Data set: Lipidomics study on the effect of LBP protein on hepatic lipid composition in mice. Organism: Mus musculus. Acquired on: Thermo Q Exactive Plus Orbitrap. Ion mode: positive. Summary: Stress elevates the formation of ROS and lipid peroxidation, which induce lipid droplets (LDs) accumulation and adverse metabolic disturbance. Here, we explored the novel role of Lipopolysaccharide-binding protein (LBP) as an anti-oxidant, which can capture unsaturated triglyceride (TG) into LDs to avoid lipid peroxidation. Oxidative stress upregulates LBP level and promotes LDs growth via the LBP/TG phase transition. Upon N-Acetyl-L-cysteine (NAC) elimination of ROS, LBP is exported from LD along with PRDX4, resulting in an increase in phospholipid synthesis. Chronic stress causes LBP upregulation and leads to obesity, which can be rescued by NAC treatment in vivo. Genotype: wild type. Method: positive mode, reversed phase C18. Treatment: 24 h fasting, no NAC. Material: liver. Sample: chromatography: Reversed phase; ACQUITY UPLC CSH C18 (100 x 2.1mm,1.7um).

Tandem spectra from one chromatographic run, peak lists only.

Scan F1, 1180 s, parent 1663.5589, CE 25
  79.0545 = 116
  81.0703 = 1000
  83.0858 = 147
  91.0546 = 123
  93.0702 = 208
  95.0859 = 742
  97.1017 = 111
  105.0702 = 126
  107.0859 = 390
  109.1013 = 635
  119.0855 = 178
  121.1012 = 532
  123.1166 = 386
  133.1006 = 138
  135.1165 = 342
  137.1320 = 165
  147.1165 = 183
  149.1320 = 414
  159.1161 = 123
  161.1322 = 193
  163.1480 = 243
  173.1328 = 104
  175.1481 = 135
  177.1637 = 153
  189.1629 = 173
  191.1794 = 102
  203.1794 = 108
  217.1948 = 125

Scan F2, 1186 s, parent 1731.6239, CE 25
  79.0546 = 141
  81.0703 = 1000
  83.0859 = 139
  91.0544 = 102
  93.0703 = 290
  95.0858 = 809
  97.1013 = 94
  105.0701 = 147
  107.0856 = 365
  109.1014 = 641
  119.0855 = 217
  121.1012 = 474
  123.1168 = 362
  133.1012 = 137
  135.1163 = 374
  137.1321 = 143
  147.1163 = 182
  149.1323 = 490
  151.1481 = 92
  159.1165 = 119
  161.1325 = 201
  163.1480 = 294
  175.1477 = 133
  177.1635 = 138
  189.1635 = 170
  191.1795 = 118
  203.1793 = 111
  217.1945 = 102

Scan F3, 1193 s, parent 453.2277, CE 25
  102.1279 = 1000
  301.2219 = 39
  435.3304 = 51

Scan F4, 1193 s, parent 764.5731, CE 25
  102.1279 = 1000
  623.5026 = 273

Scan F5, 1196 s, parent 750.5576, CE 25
  88.1124 = 1000

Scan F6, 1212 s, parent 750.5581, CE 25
  88.1125 = 1000

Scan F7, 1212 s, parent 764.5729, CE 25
  102.1279 = 1000
  623.5027 = 232

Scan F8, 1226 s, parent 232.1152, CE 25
  144.9928 = 8
  232.1151 = 1000

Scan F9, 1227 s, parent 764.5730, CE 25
  102.1279 = 1000
  467.3705 = 33
  491.3727 = 33
  623.5025 = 243

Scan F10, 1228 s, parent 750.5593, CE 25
  88.1124 = 1000
  453.3559 = 46
  575.4975 = 44

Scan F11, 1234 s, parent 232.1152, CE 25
  232.0600 = 34
  232.1149 = 1000
  232.1696 = 15

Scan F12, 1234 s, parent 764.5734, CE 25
  102.1279 = 1000
  467.3733 = 39
  491.3735 = 56
  575.5014 = 48
  623.5031 = 331

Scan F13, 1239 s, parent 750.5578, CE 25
  88.1124 = 1000
  95.0856 = 44
  168.0585 = 44
  184.0730 = 43
  216.9227 = 37
  226.9517 = 41
  228.2112 = 62
  294.6988 = 30
  301.2248 = 63
  453.3581 = 78
  477.3593 = 92
  575.4980 = 76
  601.4478 = 34
  677.7614 = 38

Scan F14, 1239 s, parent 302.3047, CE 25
  302.1412 = 117
  302.2690 = 89
  302.3043 = 1000
  302.3630 = 40

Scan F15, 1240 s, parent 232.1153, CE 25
  232.0600 = 20
  232.1150 = 1000
  232.1695 = 12

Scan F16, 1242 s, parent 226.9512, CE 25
  90.9770 = 1000
  158.9638 = 136

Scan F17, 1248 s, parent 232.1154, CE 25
  232.0600 = 13
  232.1148 = 1000
  232.1697 = 17

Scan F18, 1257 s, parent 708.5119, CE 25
  83.0856 = 34
  102.1275 = 31
  110.9526 = 31
  184.0732 = 521
  301.2081 = 46
  301.2437 = 48
  411.3089 = 44
  435.3084 = 51
  439.2016 = 87
  495.2652 = 773
  551.2283 = 30
  551.3276 = 907
  575.5007 = 95
  607.3906 = 1000
  607.5042 = 40
  663.3220 = 31
  663.4529 = 825

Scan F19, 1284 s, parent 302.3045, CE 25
  107.0218 = 31
  227.9863 = 52
  267.1953 = 34
  302.3036 = 1000

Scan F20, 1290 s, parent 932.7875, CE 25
  95.0859 = 281
  102.1281 = 955
  127.8378 = 257
  168.0474 = 258
  265.2503 = 277
  293.2115 = 1000
  301.2131 = 567
  315.0955 = 348
  531.3929 = 320
  575.4958 = 403
  615.4883 = 378
  796.1479 = 300

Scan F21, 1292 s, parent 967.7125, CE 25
  79.9801 = 116
  88.1126 = 230
  218.1582 = 114
  866.6545 = 144
  967.7159 = 1000

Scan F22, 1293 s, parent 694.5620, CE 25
  184.0732 = 890
  294.7522 = 560
  427.1157 = 643
  575.4976 = 1000

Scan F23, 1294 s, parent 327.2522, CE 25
  81.0704 = 334
  83.0859 = 197
  89.0600 = 483
  93.0701 = 168
  95.0857 = 473
  97.1013 = 223
  98.9845 = 487
  109.1012 = 174
  123.1156 = 180
  133.0858 = 206
  151.1492 = 188
  207.2117 = 232
  211.0395 = 168
  301.2298 = 656
  327.2511 = 1000

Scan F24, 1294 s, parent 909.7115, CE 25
  184.0717 = 35
  245.2281 = 28
  301.2278 = 76
  333.2036 = 49
  389.2273 = 27
  426.0351 = 34
  512.2731 = 28
  653.4645 = 47
  724.3069 = 32
  795.5906 = 31
  909.7165 = 1000

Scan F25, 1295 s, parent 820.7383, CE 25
  95.0856 = 177
  184.0733 = 1000
  227.7887 = 329
  329.7566 = 138
  440.1450 = 140
  521.4565 = 187
  523.4691 = 516
  547.4709 = 801
  560.2514 = 152
  575.5015 = 663
  603.5444 = 160
  744.3320 = 143

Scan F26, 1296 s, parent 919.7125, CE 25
  81.0702 = 72
  88.1121 = 52
  89.1077 = 49
  91.0966 = 49
  95.0856 = 49
  119.0854 = 46
  148.0833 = 50
  319.2222 = 60
  537.8298 = 51
  576.5121 = 55
  919.7214 = 1000

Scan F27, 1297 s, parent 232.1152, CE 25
  232.0600 = 66
  232.0901 = 43
  232.1148 = 1000
  232.1697 = 124

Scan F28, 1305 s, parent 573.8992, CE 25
  301.2180 = 1000
  358.1888 = 603
  477.1207 = 776

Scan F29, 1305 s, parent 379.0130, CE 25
  76.8346 = 714
  110.9440 = 818
  207.0041 = 757
  228.5264 = 1000

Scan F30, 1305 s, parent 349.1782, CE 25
  212.1155 = 481
  301.2153 = 1000
  301.2479 = 519

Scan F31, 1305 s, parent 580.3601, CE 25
  77.0384 = 232
  126.2221 = 276
  184.0725 = 1000
  218.2898 = 201
  228.3978 = 299
  439.1182 = 205

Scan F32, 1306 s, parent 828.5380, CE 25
  133.8282 = 102
  144.8996 = 110
  184.0731 = 1000
  231.7545 = 106
  301.2357 = 354
  422.7191 = 114
  451.3063 = 122
  502.3523 = 104
  645.4786 = 374
  769.4705 = 124
  828.5312 = 151

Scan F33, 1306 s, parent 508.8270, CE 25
  107.3621 = 271
  110.9485 = 287
  151.3758 = 285
  173.6977 = 283
  301.2169 = 1000
  402.7635 = 365

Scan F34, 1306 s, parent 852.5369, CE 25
  184.0732 = 850
  239.2371 = 130
  301.2331 = 263
  551.5009 = 158
  552.5040 = 316
  553.5087 = 323
  577.5228 = 113
  578.5244 = 662
  579.5270 = 1000
  852.5355 = 196

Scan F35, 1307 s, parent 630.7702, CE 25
  78.0078 = 88
  114.9823 = 80
  252.2683 = 101
  257.0650 = 87
  264.2677 = 1000
  282.2780 = 156
  301.2257 = 229
  612.6050 = 277

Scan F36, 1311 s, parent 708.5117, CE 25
  238.8239 = 89
  301.2307 = 127
  435.4113 = 113
  439.1998 = 175
  495.2656 = 833
  551.3269 = 1000
  575.4967 = 190
  607.3899 = 935
  663.4577 = 716

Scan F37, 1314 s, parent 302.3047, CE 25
  80.1135 = 23
  82.0384 = 27
  110.9448 = 28
  302.3041 = 1000

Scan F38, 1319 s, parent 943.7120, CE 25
  88.1124 = 228
  89.1077 = 144
  110.9432 = 120
  145.8257 = 92
  292.2868 = 109
  301.2304 = 119
  413.2585 = 119
  540.3606 = 130
  662.4188 = 129
  943.7160 = 1000

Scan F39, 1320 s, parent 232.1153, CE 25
  144.8927 = 19
  232.1151 = 1000

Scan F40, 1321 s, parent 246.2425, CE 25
  231.2332 = 37
  246.2424 = 1000

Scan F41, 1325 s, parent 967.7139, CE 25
  292.0396 = 201
  354.9917 = 273
  438.8123 = 230
  967.7200 = 1000

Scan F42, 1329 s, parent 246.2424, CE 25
  144.9221 = 35
  246.2425 = 1000

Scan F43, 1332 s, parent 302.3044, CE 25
  85.9362 = 30
  302.3044 = 1000

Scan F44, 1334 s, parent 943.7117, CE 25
  88.1123 = 382
  89.1077 = 219
  238.0021 = 141
  301.2253 = 444
  353.0649 = 167
  473.6855 = 147
  609.4816 = 172
  936.4277 = 147
  943.7106 = 1000

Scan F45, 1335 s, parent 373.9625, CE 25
  98.2769 = 211
  221.7611 = 173
  308.8985 = 1000

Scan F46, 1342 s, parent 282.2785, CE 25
  81.0703 = 63
  83.0858 = 86
  95.0859 = 86
  97.1010 = 153
  100.0756 = 54
  109.1010 = 75
  110.9335 = 58
  111.1174 = 76
  123.1159 = 57
  135.1165 = 86
  142.1230 = 70
  149.1315 = 57
  197.2186 = 57
  247.2406 = 168
  265.2516 = 151
  282.2779 = 1000

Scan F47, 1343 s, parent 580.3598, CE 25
  94.9695 = 197
  147.9327 = 168
  168.0694 = 209
  184.0725 = 1000
  301.2331 = 524
  376.6885 = 175
  549.2952 = 223

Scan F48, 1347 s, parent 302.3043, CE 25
  231.2419 = 27
  302.3043 = 1000

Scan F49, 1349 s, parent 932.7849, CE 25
  81.0706 = 197
  135.9744 = 135
  265.9745 = 140
  293.2128 = 160
  319.9610 = 156
  342.9643 = 164
  398.1600 = 186
  552.0710 = 179
  629.0182 = 162
  932.7742 = 1000

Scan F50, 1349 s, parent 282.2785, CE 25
  81.0704 = 48
  83.0858 = 133
  95.0859 = 69
  97.0645 = 46
  97.1013 = 151
  100.0767 = 46
  109.1009 = 73
  111.1168 = 58
  125.0953 = 64
  128.1069 = 62
  151.1483 = 50
  163.0619 = 45
  193.8050 = 49
  247.2411 = 145
  265.2516 = 160
  282.2779 = 1000

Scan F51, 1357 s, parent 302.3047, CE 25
  95.0588 = 29
  302.3042 = 1000
